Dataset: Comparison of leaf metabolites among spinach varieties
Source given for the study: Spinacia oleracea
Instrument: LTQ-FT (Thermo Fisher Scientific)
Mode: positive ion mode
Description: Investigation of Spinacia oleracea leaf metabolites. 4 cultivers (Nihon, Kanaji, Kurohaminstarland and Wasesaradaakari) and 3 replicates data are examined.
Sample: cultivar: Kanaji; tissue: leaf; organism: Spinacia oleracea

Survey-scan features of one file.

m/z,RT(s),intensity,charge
615.404,2245,8.4e4,1
476.277,2245,5.5e4,1
380.032,2249,6.0e4,-
376.038,2251,2.6e5,-
518.323,2258,2.1e5,1
235.180,2275,1.8e5,-
376.038,2282,2.4e5,1
469.353,2282,5.4e4,1
378.035,2293,2.2e5,1
518.324,2298,1.7e5,1
621.270,2307,8.7e4,1
378.035,2309,2.2e5,-
736.490,2320,6.5e4,-
376.038,2324,2.4e5,-
540.946,2326,6.0e4,-
376.039,2337,2.1e5,1
380.032,2341,7.2e4,-
478.292,2348,1.6e5,1
235.180,2353,2.0e5,-
376.038,2355,3.0e5,1
376.038,2363,2.2e5,-
1102.818,2363,4.9e4,-
380.033,2378,5.2e4,-
599.409,2383,5.1e5,1
380.032,2383,6.4e4,-
478.292,2389,5.8e4,1
338.341,2398,5.5e4,-
376.038,2400,2.8e5,1
380.032,2402,6.2e4,-
415.210,2410,1.0e5,-
790.242,2414,6.4e4,1
415.211,2415,2.8e5,1
432.238,2415,2.5e5,1
520.339,2415,2.1e5,1
846.442,2415,9.5e4,1
1023.484,2415,5.4e4,1
1198.787,2415,5.1e4,1
532.348,2429,7.7e4,1
599.409,2431,8.0e4,1
380.032,2433,6.7e4,-
376.038,2440,3.0e5,1
235.180,2440,1.8e5,-
520.339,2459,1.9e5,1
532.348,2464,2.0e5,1
515.321,2464,1.9e5,1
235.180,2468,1.9e5,-
378.035,2474,2.2e5,-
380.032,2474,7.3e4,-
338.341,2479,1.5e5,-
583.414,2485,2.2e6,1
291.708,2485,7.1e4,2
338.342,2492,1.9e5,1
235.180,2492,1.9e5,1
378.035,2494,2.6e5,-
378.035,2505,2.7e5,-
236.184,2505,5.2e4,-
454.293,2507,1.3e5,1
378.035,2519,2.4e5,-
235.180,2519,1.9e5,-
338.342,2519,1.6e5,1
338.341,2526,1.3e5,-
378.035,2529,2.3e5,-
714.506,2532,8.9e4,1
378.035,2538,2.7e5,-
338.342,2538,1.4e5,-
235.180,2539,2.2e5,-
338.342,2553,1.1e5,1
378.035,2563,2.8e5,-
235.181,2563,1.9e5,1
390.279,2571,5.6e4,-
779.527,2580,7.5e4,-
378.035,2584,3.3e5,-
377.041,2584,6.6e4,-
379.038,2593,5.0e4,-
780.554,2596,3.0e6,-
779.543,2596,7.7e5,-
778.555,2596,1.0e5,1
390.278,2596,8.7e4,-
778.477,2596,4.8e4,1
235.180,2597,1.9e5,-
380.032,2597,9.3e4,-
937.590,2599,3.2e5,1
778.505,2599,1.8e5,-
780.572,2603,1.8e5,-
779.508,2603,8.7e4,-
780.585,2603,7.3e4,-
778.539,2605,1.7e6,-
781.559,2605,1.3e6,-
784.585,2605,9.6e5,-
775.537,2605,2.3e5,1
783.565,2605,5.8e4,-
613.483,2610,5.1e5,1
780.539,2610,3.3e5,-
779.527,2610,7.6e4,-
390.268,2610,5.6e4,2
235.180,2612,1.7e5,-
496.340,2612,1.1e5,1
954.617,2618,4.7e5,1
780.522,2618,3.2e5,1
782.562,2618,3.1e5,-
786.593,2618,1.0e5,-
784.551,2618,7.3e4,1
1118.723,2619,7.1e4,-
380.032,2624,9.8e4,-
785.589,2625,4.0e5,-
781.576,2625,8.0e4,-
235.180,2627,1.9e5,1
781.544,2632,1.1e5,-
235.180,2644,2.0e5,1
380.032,2653,9.3e4,-
752.523,2664,8.7e4,-
380.032,2670,7.3e4,-
235.181,2672,1.7e5,1
380.032,2699,8.0e4,-
235.181,2728,1.7e5,-
750.506,2737,5.2e4,1
380.032,2752,7.7e4,-
235.180,2761,2.0e5,-
235.181,2772,1.7e5,-
380.032,2772,7.9e4,-
235.181,2784,1.6e5,-
601.425,2808,4.4e5,1
378.035,2808,2.2e5,-
380.032,2808,7.2e4,-
740.522,2810,5.3e4,-
717.526,2822,7.3e4,-
380.032,2833,6.8e4,-
716.522,2835,1.9e5,-
235.180,2852,1.8e5,1
235.180,2858,1.9e5,1
380.032,2865,9.8e4,-
617.420,2866,5.9e4,-
583.415,2870,7.0e4,1
666.604,2870,6.5e4,1
643.588,2873,9.8e4,1
1355.782,2882,6.3e4,1
1101.698,2884,6.4e4,-
601.426,2886,5.8e5,1
586.455,2886,3.6e5,-
585.436,2886,5.7e4,-
585.452,2891,9.5e5,-
747.505,2891,6.1e5,1
764.532,2891,5.5e5,1
778.549,2891,1.8e5,1
626.479,2891,8.7e4,1
378.035,2892,3.4e5,1
587.459,2892,8.0e4,-
747.520,2892,5.0e4,-
766.539,2903,7.1e4,-
235.180,2908,1.6e5,-
758.570,2913,1.1e6,1
380.032,2913,9.6e4,-
377.041,2913,6.9e4,1
758.538,2918,1.2e5,-
738.507,2932,3.4e5,-
380.032,2932,7.2e4,-
377.041,2932,4.8e4,-
739.510,2942,1.6e5,-
759.541,2944,5.0e4,1
380.032,2949,6.6e4,-
758.555,2950,7.7e4,-
376.039,2952,2.1e5,-
380.032,2967,6.9e4,-
380.032,2979,7.8e4,-
378.035,2981,2.4e5,-
377.041,2981,4.8e4,-
235.180,2997,2.0e5,1
378.035,3012,2.8e5,-
235.180,3013,1.9e5,-
235.180,3026,2.2e5,-
378.035,3037,3.3e5,1
794.578,3037,1.0e5,1
378.035,3048,3.1e5,-
619.436,3051,9.6e4,1
380.032,3057,1.1e5,-
1139.652,3057,6.3e4,1
235.180,3058,2.6e5,-
376.039,3060,3.5e5,-
377.041,3065,6.5e4,-
378.035,3076,3.5e5,-
235.180,3076,2.9e5,-
607.291,3080,4.1e6,1
303.646,3080,1.3e5,2
1213.576,3080,1.0e5,1
304.148,3080,5.0e4,-
235.180,3088,2.9e5,1
1215.563,3090,5.6e4,-
235.180,3093,2.8e5,-
380.032,3094,9.9e4,-
378.035,3106,4.0e5,-
376.038,3116,5.0e5,1
609.280,3116,4.0e5,1
235.180,3116,3.2e5,1
380.032,3116,1.2e5,1
235.180,3131,2.6e5,-
401.284,3131,5.2e4,1
235.180,3138,2.5e5,1
378.035,3139,3.1e5,-
235.180,3151,2.7e5,-
380.032,3151,1.0e5,-
376.038,3153,3.2e5,1
377.041,3158,5.9e4,-
871.573,3162,3.5e5,1
235.180,3162,2.8e5,1
1123.678,3162,2.0e5,1
377.041,3169,6.1e4,-
607.291,3185,1.1e5,1
599.409,3193,9.9e5,1
617.420,3193,2.2e5,1
766.547,3196,9.0e4,1
376.038,3209,3.3e5,-
378.035,3209,2.5e5,-
235.180,3209,2.3e5,1
583.414,3214,7.0e4,1
235.181,3216,2.2e5,1
601.425,3216,7.4e4,1
615.404,3221,6.2e4,1
380.032,3239,7.9e4,-
376.038,3241,3.3e5,1
235.180,3241,2.6e5,-
792.563,3245,1.8e5,-
806.579,3245,6.5e4,1
613.483,3255,1.6e5,-
775.536,3255,5.2e4,1
614.486,3261,5.3e4,-
793.566,3267,9.1e4,-
1124.682,3278,9.7e4,1
235.180,3282,2.3e5,-
380.032,3282,8.6e4,-
1123.678,3286,1.6e5,-
376.038,3298,3.4e5,-
380.032,3298,8.9e4,1
235.180,3306,2.6e5,1
376.038,3307,5.8e5,1
541.281,3307,4.9e4,-
235.180,3311,2.4e5,1
379.038,3321,5.1e4,-
377.041,3333,6.6e4,-
378.035,3342,3.7e5,-
378.035,3357,4.7e5,1
376.039,3361,4.2e5,-
380.032,3363,1.4e5,-
379.038,3363,6.2e4,-
380.032,3383,1.5e5,-
235.180,3385,2.9e5,1
379.038,3385,6.8e4,-
376.039,3400,3.8e5,-
376.038,3413,5.7e5,-
